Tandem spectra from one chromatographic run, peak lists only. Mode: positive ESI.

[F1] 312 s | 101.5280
56.965   100%;
59.061   2%;
70.013   19%;
79.018   53%;
88.024   16%

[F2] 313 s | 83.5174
52.526   22%;
55.066   23%;
56.050   100%;
71.591   45%;
78.188   24%

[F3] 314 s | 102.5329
56.965   100%;
70.013   10%;
79.018   34%;
88.024   20%

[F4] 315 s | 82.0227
56.965   100%;
56.992   3%;
57.305   3%;
60.233   3%;
67.510   13%;
71.451   8%;
73.400   3%;
76.516   5%

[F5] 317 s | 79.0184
50.282   5%;
57.996   5%;
61.011   12%;
63.998   54%;
71.288   5%;
72.129   9%;
79.022   100%

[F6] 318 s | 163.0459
76.929   2%;
80.945   8%;
84.960   8%;
105.034   5%;
116.966   12%;
122.019   8%;
138.034   7%;
139.982   28%;
140.030   100%;
163.046   59%

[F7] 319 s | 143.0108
60.987   4%;
62.930   2%;
78.998   7%;
97.008   10%;
104.009   4%;
121.966   7%;
122.019   100%

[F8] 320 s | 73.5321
50.114   5%;
54.426   5%;
55.475   6%;
56.050   100%;
56.058   21%;
56.791   6%;
57.034   43%;
57.070   9%

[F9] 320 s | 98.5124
56.965   100%;
70.066   3%

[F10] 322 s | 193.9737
56.965   3%;
58.066   27%;
107.049   19%;
135.044   100%;
151.063   2%;
152.947   3%;
170.958   5%;
176.070   2%

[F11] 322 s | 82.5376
55.055   35%;
56.965   29%;
63.611   24%;
67.356   20%;
70.591   19%;
70.840   100%;
71.561   22%

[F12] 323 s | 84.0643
56.050   100%;
67.055   3%

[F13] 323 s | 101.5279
56.965   100%;
59.061   2%;
70.013   18%;
79.018   50%;
88.023   15%

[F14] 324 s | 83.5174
56.050   100%;
67.341   17%;
69.786   93%;
69.790   63%;
80.326   18%

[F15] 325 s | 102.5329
56.965   100%;
70.013   10%;
79.018   48%;
88.024   21%

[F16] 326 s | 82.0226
56.965   100%;
65.983   4%;
79.018   6%;
79.074   4%

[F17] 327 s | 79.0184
61.011   23%;
63.999   45%;
68.905   4%;
72.126   6%;
74.856   4%;
79.022   100%

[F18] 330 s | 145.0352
60.987   4%;
62.930   3%;
78.997   6%;
84.960   2%;
97.008   12%;
104.009   4%;
121.966   7%;
122.019   100%;
140.030   2%;
145.035   16%

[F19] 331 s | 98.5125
56.965   100%;
70.066   4%

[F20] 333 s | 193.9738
56.965   3%;
58.066   26%;
107.049   15%;
135.044   100%;
152.947   3%;
170.958   3%

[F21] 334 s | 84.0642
56.050   100%;
57.070   3%

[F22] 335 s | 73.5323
55.804   8%;
56.050   100%;
56.058   16%;
57.034   52%;
57.071   12%;
59.988   7%;
65.856   8%;
71.693   8%

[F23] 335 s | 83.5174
54.123   38%;
56.050   100%;
59.377   35%;
68.513   41%;
71.624   41%

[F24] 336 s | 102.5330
56.965   100%;
70.013   11%;
79.018   35%;
88.023   21%

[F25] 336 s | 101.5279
56.965   100%;
59.061   3%;
70.013   18%;
79.018   53%;
88.023   15%

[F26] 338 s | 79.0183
52.663   6%;
55.944   5%;
56.771   5%;
59.028   5%;
61.011   24%;
63.998   55%;
64.968   6%;
71.056   8%;
71.059   13%;
79.022   100%

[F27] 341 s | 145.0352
60.987   4%;
62.930   4%;
78.997   5%;
84.960   2%;
97.008   11%;
104.009   4%;
120.024   2%;
121.966   9%;
122.019   100%;
140.030   3%;
145.035   16%

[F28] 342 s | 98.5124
56.965   100%;
57.045   3%;
70.066   4%

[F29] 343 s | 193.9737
58.066   26%;
107.049   18%;
135.044   100%;
170.957   3%;
176.071   2%

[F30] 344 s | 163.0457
80.945   5%;
84.960   5%;
105.034   8%;
107.086   3%;
116.966   9%;
122.019   7%;
138.034   6%;
139.982   15%;
140.030   100%;
163.046   64%

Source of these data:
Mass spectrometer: Q Exactive Plus
Method: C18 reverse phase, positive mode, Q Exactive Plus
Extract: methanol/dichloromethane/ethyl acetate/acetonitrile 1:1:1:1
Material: backyard soil
State: OK
Setting: city: Harrah
Title: Universtiy of Oklahoma USA soils 2019
Tags: soil, citizen science
Accession: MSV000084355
